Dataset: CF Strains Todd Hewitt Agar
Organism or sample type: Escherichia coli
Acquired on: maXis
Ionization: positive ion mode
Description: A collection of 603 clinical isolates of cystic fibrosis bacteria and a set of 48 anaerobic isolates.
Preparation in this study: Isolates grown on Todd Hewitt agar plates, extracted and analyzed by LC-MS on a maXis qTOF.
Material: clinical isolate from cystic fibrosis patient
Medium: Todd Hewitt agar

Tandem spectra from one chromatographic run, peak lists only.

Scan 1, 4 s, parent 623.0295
BEGIN PEAKS
- 290.006 : 43
- 291.943 : 49
- 349.345 : 32
- 351.979 : 32
- 367.735 : 35
- 395.958 : 23
- 413.973 : 48
- 414.263 : 32
- 455.981 : 26
- 475.991 : 34
- 477.982 : 47
- 478.996 : 39
- 520.009 : 33
- 527.174 : 38
- 540.001 : 85
- 621.416 : 36
- 621.510 : 32
- 623.030 : 100
END PEAKS

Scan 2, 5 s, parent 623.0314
BEGIN PEAKS
- 125.994 : 23
- 135.001 : 23
- 209.079 : 30
- 213.143 : 22
- 226.981 : 22
- 353.964 : 28
- 355.293 : 24
- 370.964 : 23
- 371.968 : 26
- 393.979 : 31
- 394.019 : 20
- 415.972 : 22
- 476.002 : 25
- 481.022 : 22
- 514.814 : 22
- 540.009 : 79
- 541.002 : 45
- 623.031 : 100
END PEAKS

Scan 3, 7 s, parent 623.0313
BEGIN PEAKS
- 170.018 : 23
- 274.922 : 14
- 290.006 : 20
- 292.918 : 23
- 331.957 : 20
- 351.977 : 23
- 373.961 : 18
- 393.978 : 17
- 413.256 : 18
- 413.977 : 24
- 426.081 : 20
- 456.028 : 21
- 477.988 : 47
- 480.778 : 21
- 540.004 : 100
- 541.001 : 15
- 558.020 : 36
- 623.030 : 81
END PEAKS

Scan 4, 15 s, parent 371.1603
BEGIN PEAKS
- 102.035 : 9
- 118.060 : 56
- 129.078 : 20
- 140.041 : 10
- 162.016 : 14
- 166.029 : 8
- 167.082 : 16
- 173.979 : 9
- 176.028 : 16
- 184.941 : 46
- 195.072 : 68
- 196.070 : 12
- 210.005 : 14
- 237.086 : 12
- 254.107 : 100
- 255.112 : 23
- 257.050 : 11
- 260.148 : 8
END PEAKS

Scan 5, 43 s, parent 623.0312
BEGIN PEAKS
- 96.047 : 30
- 114.067 : 28
- 125.995 : 50
- 283.117 : 28
- 333.954 : 29
- 350.967 : 28
- 369.105 : 35
- 412.143 : 29
- 414.673 : 28
- 443.343 : 28
- 450.146 : 28
- 478.007 : 54
- 501.233 : 31
- 540.003 : 62
- 558.026 : 27
- 620.084 : 42
- 621.201 : 28
- 623.037 : 100
END PEAKS

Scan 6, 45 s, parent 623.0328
BEGIN PEAKS
- 188.063 : 28
- 203.068 : 27
- 204.033 : 33
- 215.132 : 36
- 345.141 : 39
- 350.113 : 30
- 392.038 : 32
- 393.127 : 31
- 393.961 : 59
- 401.020 : 33
- 422.127 : 52
- 457.982 : 23
- 475.984 : 52
- 477.984 : 98
- 540.010 : 82
- 623.026 : 100
END PEAKS

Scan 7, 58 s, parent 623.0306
BEGIN PEAKS
- 188.065 : 57
- 207.979 : 27
- 210.048 : 27
- 229.150 : 25
- 254.152 : 27
- 265.110 : 29
- 274.922 : 25
- 298.102 : 27
- 332.285 : 26
- 354.933 : 29
- 373.964 : 36
- 397.948 : 25
- 475.989 : 30
- 476.983 : 26
- 477.995 : 57
- 540.003 : 93
- 558.014 : 47
- 623.033 : 100
END PEAKS

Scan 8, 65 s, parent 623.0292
BEGIN PEAKS
- 182.123 : 46
- 229.121 : 47
- 257.108 : 41
- 289.089 : 35
- 301.144 : 45
- 322.794 : 37
- 333.957 : 35
- 381.028 : 36
- 455.992 : 44
- 476.000 : 71
- 477.995 : 43
- 501.077 : 35
- 526.293 : 34
- 540.008 : 81
- 558.017 : 59
- 579.117 : 38
- 619.703 : 46
- 623.035 : 100
END PEAKS

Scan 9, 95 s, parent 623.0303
BEGIN PEAKS
- 197.099 : 18
- 277.129 : 17
- 310.926 : 16
- 353.959 : 16
- 362.285 : 16
- 378.174 : 19
- 393.965 : 16
- 395.972 : 16
- 415.975 : 37
- 417.991 : 16
- 455.983 : 17
- 457.978 : 27
- 471.300 : 16
- 477.985 : 29
- 478.974 : 19
- 539.997 : 37
- 540.082 : 16
- 623.028 : 100
END PEAKS

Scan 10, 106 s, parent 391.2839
BEGIN PEAKS
- 95.063 : 12
- 102.075 : 12
- 105.920 : 12
- 111.076 : 12
- 129.101 : 11
- 138.982 : 13
- 149.024 : 100
- 150.026 : 34
- 168.102 : 17
- 207.063 : 13
- 227.133 : 11
- 230.140 : 16
- 233.059 : 13
- 241.078 : 12
- 241.115 : 16
- 253.082 : 11
- 259.090 : 17
- 301.040 : 14
END PEAKS

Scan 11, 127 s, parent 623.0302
BEGIN PEAKS
- 181.989 : 42
- 248.966 : 40
- 292.051 : 38
- 299.256 : 41
- 352.943 : 40
- 374.976 : 43
- 392.038 : 39
- 393.968 : 58
- 415.977 : 41
- 437.989 : 40
- 442.519 : 40
- 455.984 : 82
- 477.980 : 46
- 493.201 : 40
- 540.004 : 77
- 558.020 : 60
- 612.538 : 40
- 623.026 : 100
END PEAKS

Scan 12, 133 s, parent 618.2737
BEGIN PEAKS
- 116.073 : 81
- 147.075 : 74
- 176.061 : 86
- 244.118 : 74
- 259.095 : 97
- 261.121 : 74
- 285.162 : 86
- 315.101 : 77
- 326.049 : 74
- 336.086 : 99
- 337.188 : 77
- 395.964 : 85
- 396.154 : 87
- 414.244 : 81
- 457.047 : 76
- 467.244 : 78
- 484.687 : 100
- 540.007 : 95
END PEAKS
